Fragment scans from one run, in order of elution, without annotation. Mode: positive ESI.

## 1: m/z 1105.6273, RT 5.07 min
strong (>30%): 853.485 639.354
medium (5-30%): 892.495 308.197 852.480 638.351 226.155 621.343 409.245 391.235 410.249 538.305 835.473 620.341 537.303 215.139 309.201 183.149 392.237 874.483 211.144 731.383

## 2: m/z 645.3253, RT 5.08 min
strong (>30%): 229.155
medium (5-30%): 217.134 270.109 389.183 224.104 417.177
weak (<5%): 371.172 201.124 86.097 183.150 252.098 328.187 115.087

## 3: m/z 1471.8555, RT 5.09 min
strong (>30%): 1260.740 1033.612
medium (5-30%): 1032.613 934.547 1161.673 1259.728 1245.738 638.350 620.342 537.310 639.352 409.246 1242.733 308.198 835.473 866.485 169.134 197.129 391.235 296.199 865.477 213.124

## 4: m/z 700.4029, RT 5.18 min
strong (>30%): 572.353 429.293 655.392
medium (5-30%): 475.298 683.387 86.098 183.152 457.288 462.242 376.230 526.347 229.159
weak (<5%): 554.344 211.148 575.326 334.181 212.107 230.118 215.142 447.266 266.115 572.248

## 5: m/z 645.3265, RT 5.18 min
strong (>30%): 229.155
medium (5-30%): 217.134 417.177 389.183 224.104 270.109 115.087 371.172 245.129 252.098
weak (<5%): 120.081 183.150 473.275 645.324 127.087

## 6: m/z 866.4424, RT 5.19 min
strong (>30%): 337.223 365.218 594.323 183.149 230.114 155.081
medium (5-30%): 252.134 245.129 427.198 240.171 255.113 273.124 370.176 637.333
weak (<5%): 127.086 98.060 440.250 126.055 409.188 213.087 577.298 211.144

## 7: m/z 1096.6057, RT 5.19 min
strong (>30%): 898.465 583.324 781.457
medium (5-30%): 1096.595 342.181 455.265 245.128 427.270 120.080 217.133 472.292 316.150 682.394 486.272 555.329 358.212 444.209
weak (<5%): 227.102 208.108 375.240 244.128 753.471

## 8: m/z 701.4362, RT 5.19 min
strong (>30%): 229.159 263.155 473.296
medium (5-30%): 183.152 235.160 439.300 122.073 445.301 573.356 86.098 360.209 211.148 95.062 656.394 244.134 263.120 159.094 430.295 229.131
weak (<5%): 120.083 136.078 110.073

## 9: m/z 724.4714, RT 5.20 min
strong (>30%): 89.062 133.089
medium (5-30%): 87.046 89.055 177.116 131.073
weak (<5%): 87.039 175.101 147.105 221.144

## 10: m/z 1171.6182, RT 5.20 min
strong (>30%): 1171.623 665.369 337.227 365.223 909.492 301.154 183.151
medium (5-30%): 155.083 871.479 217.136 609.345 245.131 252.137 240.173 212.105 511.291 284.126 235.147 263.141 136.076
weak (<5%): 399.210 120.081

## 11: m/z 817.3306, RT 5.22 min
strong (>30%): 366.156
medium (5-30%): 719.352 394.152 183.149 211.144 281.067 326.208 604.291 213.123
weak (<5%): 464.134 116.070 253.072 229.154 244.129

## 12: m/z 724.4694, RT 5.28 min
strong (>30%): 89.061 133.088
medium (5-30%): 87.045 177.115 131.072
weak (<5%): 101.061

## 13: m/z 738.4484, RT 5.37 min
strong (>30%): 103.040 89.061 133.088
medium (5-30%): 87.045 229.159 215.143 212.107 86.098 244.134 147.067 183.153 440.260 177.115 267.139
weak (<5%): 216.146 131.072 226.123 169.137 395.201 103.077 509.248 235.122

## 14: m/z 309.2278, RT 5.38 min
strong (>30%): 59.049 165.066
medium (5-30%): 278.994 86.939 119.073 132.057 261.991
weak (<5%): 117.091

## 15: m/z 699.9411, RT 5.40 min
strong (>30%): 224.909 226.905 413.914 262.883 165.069 396.910 275.004 183.152 277.001 116.999 195.080 164.061 136.042
medium (5-30%): 260.886 244.872 305.015 148.066 681.945 414.921 399.269 411.917 280.894

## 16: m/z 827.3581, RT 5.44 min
strong (>30%): 363.094 276.062
medium (5-30%): 258.051 116.071 209.129 317.088
weak (<5%): 345.083 301.093 237.124

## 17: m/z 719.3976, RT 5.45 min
strong (>30%): 233.133 261.128 505.312 374.216 86.098 428.223
medium (5-30%): 120.083 578.533 278.155 312.161 226.122 136.078 331.168 187.111 245.191 588.316 249.165 229.159 323.178 475.227 115.088 84.046

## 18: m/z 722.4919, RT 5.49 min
strong (>30%): 89.061 133.088
medium (5-30%): 87.045 177.115 244.134 167.096 86.098 147.104 496.322 131.072
weak (<5%): 229.159 101.061 103.077 183.152 221.142 116.072 191.131

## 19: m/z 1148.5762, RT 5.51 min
strong (>30%): 1131.554 1049.558 1059.568 891.478 1034.536
medium (5-30%): 1048.556 777.456 1003.550 244.130 920.515 776.454 1033.552 681.340 919.503 527.288 851.420 950.488 648.396 1031.544 1104.594 616.309 905.557

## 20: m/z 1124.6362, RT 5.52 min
strong (>30%): 928.504 927.502 783.466
medium (5-30%): 584.328 782.464 585.331 583.325 342.182 456.270 120.081 343.185 245.129 217.134 455.265 344.185 428.275 781.461 427.272 457.272 926.499 473.296 246.132

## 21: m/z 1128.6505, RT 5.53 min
strong (>30%): 930.513 929.511 1128.648
medium (5-30%): 585.333 784.472 928.509 586.337 783.469 584.331 785.474 120.081 343.186 457.272 344.187 217.134 456.270 342.183 345.189 245.129 587.336 218.138 782.470

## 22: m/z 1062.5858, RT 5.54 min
strong (>30%): 852.482 638.351 537.303 409.246
medium (5-30%): 308.198 215.139 620.341 848.450 391.236 519.293 834.470 610.357 594.354 183.149 230.114 280.203 294.182 211.144 308.161 331.162 1044.572 426.272

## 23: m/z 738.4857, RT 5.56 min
strong (>30%): 89.061 133.088
medium (5-30%): 87.045 177.115 147.104 103.077 101.061
weak (<5%): 131.072 175.100

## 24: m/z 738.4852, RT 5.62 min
strong (>30%): 89.061 133.088
medium (5-30%): 87.045 177.115
weak (<5%): 131.072 147.104 101.061 103.077 221.143

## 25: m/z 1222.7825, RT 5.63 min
strong (>30%): 552.374 229.155 473.275
medium (5-30%): 183.149 211.144 324.228 342.239 694.395 695.397 693.393
weak (<5%): 376.224 671.413

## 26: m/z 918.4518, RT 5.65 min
strong (>30%): 214.098 820.471 229.155 354.193 382.189
medium (5-30%): 241.109 592.325 312.075 269.104 564.331 252.077 439.293 365.161 266.150 183.149 212.082
weak (<5%): 918.457 379.236 211.145

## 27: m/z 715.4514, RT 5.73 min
strong (>30%): 229.159 277.171 136.089 164.085 715.460 249.176
medium (5-30%): 487.312 439.301 326.214 183.153 86.098 234.128 211.148 459.317
weak (<5%): 229.131 277.134 287.192 331.182 95.062 552.385

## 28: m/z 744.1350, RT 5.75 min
strong (>30%): 238.075 485.074 503.085
medium (5-30%): 461.074 356.029 603.547 402.036 521.096 384.025 315.002 137.025 374.040 416.052 489.069 443.063 224.059 434.063 554.097 471.058 425.052 178.053 196.064

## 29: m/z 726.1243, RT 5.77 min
strong (>30%): 485.075 356.029 503.086 402.037 238.076 384.026 374.041 443.064 416.052 554.098 137.026 471.059
medium (5-30%): 224.060 590.120 425.053 315.003 572.109 521.097 489.070 453.048 461.074 434.063

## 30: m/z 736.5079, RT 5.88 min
strong (>30%): 89.061 133.088
medium (5-30%): 87.045 244.134 147.104 101.061 103.077 177.115 191.131 147.079
weak (<5%): 229.159 183.152 86.098 131.072 221.141

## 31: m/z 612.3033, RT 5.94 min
strong (>30%): 255.114 283.109
medium (5-30%): 380.163 227.119 171.150
weak (<5%): 183.150 199.145 344.183 330.204

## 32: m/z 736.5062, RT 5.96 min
strong (>30%): 89.061 229.159 133.088
medium (5-30%): 183.153 230.162 87.045 440.304 209.132 184.156 177.115 211.148 147.104 439.302 480.312 103.077 101.061 269.166 237.130 395.221 508.306 86.098 297.162

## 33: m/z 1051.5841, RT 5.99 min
strong (>30%): 583.324 827.429 455.265
medium (5-30%): 342.181 807.473 427.271 120.080 217.133 472.292 197.165 245.129 555.329 358.212 486.269 225.159 355.161 810.408 195.113
weak (<5%): 245.109 209.092 453.212 148.060

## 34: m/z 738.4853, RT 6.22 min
strong (>30%): 89.061 133.088 87.045
medium (5-30%): 101.061 177.115 131.073
weak (<5%): 147.104 175.100 103.077

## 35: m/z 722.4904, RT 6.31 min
strong (>30%): 89.061 133.088
medium (5-30%): 87.045 147.104 103.077 101.061 177.115 191.131
weak (<5%): 131.072 129.093

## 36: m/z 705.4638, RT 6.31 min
strong (>30%): 564.519 89.061
medium (5-30%): 133.088 95.087 87.045 81.071 101.061 147.104 103.077 563.515 109.103
weak (<5%): 83.087 135.119 177.116 97.103

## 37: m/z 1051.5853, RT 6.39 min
strong (>30%): 583.324 827.429 455.265 342.181
medium (5-30%): 807.476 427.271 217.133 120.080 472.292 197.165 555.329 245.129 1051.582 225.159 358.212 486.270 355.162
weak (<5%): 195.112 245.109 810.396 566.304 679.414

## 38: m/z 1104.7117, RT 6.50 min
strong (>30%): 133.087 255.116
medium (5-30%): 177.114 256.119 991.057 283.111 1104.719 284.115 131.071 227.120 229.157 175.098 221.141 991.559 380.166 381.168 990.552
weak (<5%): 129.092 512.263 147.103 228.124 117.092

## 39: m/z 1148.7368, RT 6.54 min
strong (>30%): 133.087
medium (5-30%): 177.114 1148.746 131.071 175.098 221.141 129.092
weak (<5%): 147.103 117.092 127.076

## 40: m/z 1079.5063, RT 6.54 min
strong (>30%): 551.246
medium (5-30%): 533.236 438.164 420.153 251.137
weak (<5%): 305.090 323.100 505.241

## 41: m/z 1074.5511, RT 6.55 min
strong (>30%): 255.113 283.108
medium (5-30%): 227.118 380.162 229.155 511.255
weak (<5%): 493.245 465.250

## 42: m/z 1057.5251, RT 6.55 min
strong (>30%): 255.113 283.108 227.118
medium (5-30%): 229.155 380.161

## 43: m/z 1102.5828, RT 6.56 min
strong (>30%): 255.114 283.109
medium (5-30%): 380.163 227.119 573.233 229.155 574.234 511.257 493.247 344.183
weak (<5%): 583.328 465.254 926.497 927.499

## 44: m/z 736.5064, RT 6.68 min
strong (>30%): 89.061 133.088
medium (5-30%): 103.077 147.104 87.045 101.061 191.131 177.115 205.147
weak (<5%): 131.072 161.120 129.093 235.158

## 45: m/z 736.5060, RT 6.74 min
strong (>30%): 89.061 133.088
medium (5-30%): 147.104 103.077 101.061 87.045 191.131 177.115 117.056
weak (<5%): 205.147 129.093 161.120 235.159 249.174

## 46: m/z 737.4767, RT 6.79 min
strong (>30%): 89.061 133.088
medium (5-30%): 87.045 177.115 147.104 103.077 101.061 90.064 134.091
weak (<5%): 191.131 624.332 131.072

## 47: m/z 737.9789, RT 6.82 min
strong (>30%): 89.061 133.088
medium (5-30%): 87.045 177.115 90.064 134.091 147.104 101.061
weak (<5%): 131.072 103.077 102.069 117.093 175.100

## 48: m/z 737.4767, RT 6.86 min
strong (>30%): 89.061 133.088
medium (5-30%): 87.045 177.115 134.092 103.077 101.061 90.064 147.104
weak (<5%): 131.072 221.143 102.069

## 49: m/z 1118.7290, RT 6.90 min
strong (>30%): 133.087
medium (5-30%): 177.114 1118.730 131.071 175.098 221.140 147.103
weak (<5%): 283.179 129.092 191.130 117.092 279.183

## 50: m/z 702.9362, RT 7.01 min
strong (>30%): 89.061 133.088
medium (5-30%): 87.045 177.115
weak (<5%): 90.064 101.061 147.104 103.077 134.091 199.097 131.072 173.101 117.093 389.222 151.087

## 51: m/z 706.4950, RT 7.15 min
strong (>30%): 89.061 133.088 103.077 101.061
medium (5-30%): 147.104 87.045 565.521 117.056 83.050 161.120 205.147 131.072 191.131 177.115
weak (<5%): 117.093 564.518 249.174 115.077

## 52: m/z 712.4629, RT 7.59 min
strong (>30%): 89.061 133.088 87.045
medium (5-30%): 177.115 102.069 124.083 117.093 129.093 101.061 146.096
weak (<5%): 221.142 131.072 85.066 175.099

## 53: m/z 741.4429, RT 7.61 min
strong (>30%): 89.061 133.088 87.045
medium (5-30%): 177.115 102.069 101.061 124.083
weak (<5%): 117.093 129.093 131.072 221.143 147.104 85.066

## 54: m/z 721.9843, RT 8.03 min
strong (>30%): 89.061 133.088 87.045
medium (5-30%): 177.115 102.069 101.061 129.093 117.093 131.072
weak (<5%): 147.104 221.142 124.083 85.066 146.096 191.131 134.091

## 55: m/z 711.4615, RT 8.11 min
strong (>30%): 89.062 133.089 87.046
medium (5-30%): 177.116 89.055 102.070 124.083 101.062 133.076 117.094 103.041 87.039 129.094 131.073 221.144
weak (<5%): 90.065 146.097 85.067 113.062

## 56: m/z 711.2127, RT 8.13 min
strong (>30%): 89.061 133.088 87.045
medium (5-30%): 177.115 102.069 101.061 124.083 129.093 117.093
weak (<5%): 221.142 146.096 131.073 85.066 113.061 90.064 175.099 134.091 168.110 131.091

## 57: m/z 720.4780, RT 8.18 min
strong (>30%): 89.062 133.089 87.046
medium (5-30%): 89.055 177.116 101.062 129.094 133.076 147.105 103.077 117.094 87.039
weak (<5%): 102.070 85.066 191.132 87.064 131.073 90.065 221.144

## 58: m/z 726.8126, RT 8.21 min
strong (>30%): 89.061 133.088 87.045
medium (5-30%): 177.115 102.069 101.061 129.093 85.066 117.093 124.083 109.077
weak (<5%): 131.072 147.104 221.143 90.064 134.091 173.120 131.091 191.131 146.096 127.077 103.077

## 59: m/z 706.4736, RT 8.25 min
strong (>30%): 89.061 133.088 87.045
medium (5-30%): 177.115 101.061 129.093 147.104 102.069 103.077
weak (<5%): 85.066 191.131 117.093 131.073 109.077 124.083 565.523 134.091 221.143

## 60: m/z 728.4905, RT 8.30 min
strong (>30%): 89.061 133.088 87.045
medium (5-30%): 177.115 101.061 102.069 147.104 129.093 103.077
weak (<5%): 131.072 117.093 124.083 85.066 191.131 221.142 90.064

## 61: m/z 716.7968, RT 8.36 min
strong (>30%): 89.061 133.088 87.045
medium (5-30%): 177.115 103.041 101.061 102.069 129.093 575.516 124.083 85.066 131.073 117.093
weak (<5%): 221.142 90.064 103.077 147.104 109.077 134.092 173.121 131.091 191.131

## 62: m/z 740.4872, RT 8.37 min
strong (>30%): 89.061 133.088 87.045
medium (5-30%): 177.115 101.061 229.159 102.069 129.093 103.040 124.083 117.093
weak (<5%): 230.162 131.072 85.066 221.142 90.064 127.077 134.092 147.104 103.077 273.140 175.100

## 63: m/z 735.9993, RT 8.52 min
strong (>30%): 89.061 133.088 87.045
medium (5-30%): 177.115 101.061 129.093 147.104 191.131 103.077 90.064 102.069
weak (<5%): 131.072 134.091 85.066 117.093 175.099 124.082 103.040

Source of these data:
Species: Escherichia coli
MS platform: Orbitrap ID-X
Extract: XAD resin
Method: Orbitrap ID-X LC-MS/MS
Data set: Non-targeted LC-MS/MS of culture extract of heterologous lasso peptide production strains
